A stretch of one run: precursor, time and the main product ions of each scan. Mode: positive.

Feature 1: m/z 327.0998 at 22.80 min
327.100 100
57.070 2
89.060 1
255.156 1
298.200 1

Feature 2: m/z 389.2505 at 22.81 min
389.251 100
357.147 14
317.193 1
222.862 1

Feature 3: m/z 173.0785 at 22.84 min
159.013 100
173.079 82
144.998 11
130.982 11
116.966 7
156.998 6

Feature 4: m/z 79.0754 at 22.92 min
63.998 100
61.011 33
62.019 8
62.990 3

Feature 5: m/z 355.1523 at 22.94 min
355.153 100
142.939 52
275.196 2

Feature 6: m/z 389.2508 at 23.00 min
389.251 100
357.147 11
309.144 1
331.210 1

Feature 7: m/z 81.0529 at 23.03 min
81.053 100
65.994 21
63.007 8
64.014 2
79.054 1
54.042 1
64.986 1

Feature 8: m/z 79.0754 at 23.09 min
63.998 100
61.011 34
62.019 8
62.990 4

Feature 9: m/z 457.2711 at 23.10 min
221.107 100
249.113 95
142.939 92
263.222 86
146.145 82
381.841 80
76.073 77
247.301 74

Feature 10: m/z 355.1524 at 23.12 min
355.153 100
142.939 54
275.196 2

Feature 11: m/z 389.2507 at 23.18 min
389.251 100
357.147 11
317.195 1
296.915 1
309.144 1
62.982 1

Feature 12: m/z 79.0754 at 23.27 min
63.998 100
61.011 33
62.019 8
62.990 4

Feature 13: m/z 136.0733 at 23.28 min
136.076 100
113.154 17

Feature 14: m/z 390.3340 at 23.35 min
360.324 100
207.199 11
358.151 7
390.335 5

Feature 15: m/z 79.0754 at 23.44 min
63.998 100
61.011 34
62.019 8
62.990 3

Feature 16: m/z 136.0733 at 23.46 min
136.076 100
62.989 23
88.061 21
75.966 20

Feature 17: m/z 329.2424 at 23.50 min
329.242 100
209.173 8
129.018 7
209.182 6
314.209 5

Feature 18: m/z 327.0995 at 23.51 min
327.100 100
207.995 3
208.006 2
89.060 2
255.157 2
57.070 2
267.731 2
101.077 1
179.859 1
299.084 1
94.129 1

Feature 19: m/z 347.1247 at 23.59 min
208.147 100
142.948 41
261.131 37
57.000 29

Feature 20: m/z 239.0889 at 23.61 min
239.090 100
207.958 14
89.060 5

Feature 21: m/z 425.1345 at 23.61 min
365.194 100
357.147 96
281.136 32
309.131 9
369.152 6
327.142 5
207.064 5
383.204 4

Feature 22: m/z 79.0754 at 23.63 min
63.998 100
61.011 34
62.019 9
62.990 3

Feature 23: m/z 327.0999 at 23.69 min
327.100 100
89.060 3
144.935 3
57.070 2
208.960 2
255.157 1
260.314 1
83.964 1
283.053 1
70.002 1
94.050 1

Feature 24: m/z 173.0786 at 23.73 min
159.013 100
173.079 75
144.998 10
130.982 9
156.998 5
116.966 4

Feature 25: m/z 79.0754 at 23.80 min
63.998 100
61.011 33
62.019 8
62.990 3

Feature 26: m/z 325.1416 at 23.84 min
142.939 100
325.142 41
86.096 6
233.165 3

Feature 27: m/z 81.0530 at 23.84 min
81.053 100
65.994 22
63.007 7
64.014 2
79.054 1
54.042 1

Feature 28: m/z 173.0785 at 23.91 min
159.013 100
173.079 74
144.998 11
130.982 9
156.998 7
116.966 5

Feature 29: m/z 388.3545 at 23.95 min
388.355 100
132.047 5
89.060 5
86.999 5
93.902 4
89.038 4
94.922 4

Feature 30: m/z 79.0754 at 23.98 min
63.998 100
61.011 33
62.019 9
62.990 4

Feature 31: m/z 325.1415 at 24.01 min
142.939 100
325.142 40
86.097 6
233.165 3

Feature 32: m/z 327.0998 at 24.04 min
327.100 100
89.060 3
144.934 3
255.157 1
57.070 1
310.311 1
310.082 1
153.981 1

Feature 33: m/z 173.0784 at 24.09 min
159.013 100
173.079 70
144.998 11
130.982 9
156.998 6
116.966 6

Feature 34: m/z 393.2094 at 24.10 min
393.210 100
325.142 24
142.939 14
90.977 1
323.351 1
140.183 1
376.047 1

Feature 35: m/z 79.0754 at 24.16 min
63.998 100
61.011 33
62.019 8
62.990 4

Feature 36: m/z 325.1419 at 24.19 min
142.939 100
325.142 44
86.097 7
233.165 4

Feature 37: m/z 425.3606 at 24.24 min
425.360 100
365.194 52
357.147 24
281.136 16
309.131 4
207.063 3
369.152 3
322.310 2
383.204 2
327.142 2

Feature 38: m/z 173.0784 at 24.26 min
159.013 100
173.079 62
144.998 9
130.982 9
156.998 5
116.966 5

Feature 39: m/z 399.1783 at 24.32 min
399.179 100
142.939 16
296.295 2
319.221 2
357.180 1

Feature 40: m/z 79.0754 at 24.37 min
63.998 100
61.011 34
62.019 8
62.990 4

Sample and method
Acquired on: Q Exactive HF
Extract: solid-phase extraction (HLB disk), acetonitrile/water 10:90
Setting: river, Luxembourg monitoring
Material: river surface water
Method: LC-HRMS Q Exactive HF, positive mode
Title: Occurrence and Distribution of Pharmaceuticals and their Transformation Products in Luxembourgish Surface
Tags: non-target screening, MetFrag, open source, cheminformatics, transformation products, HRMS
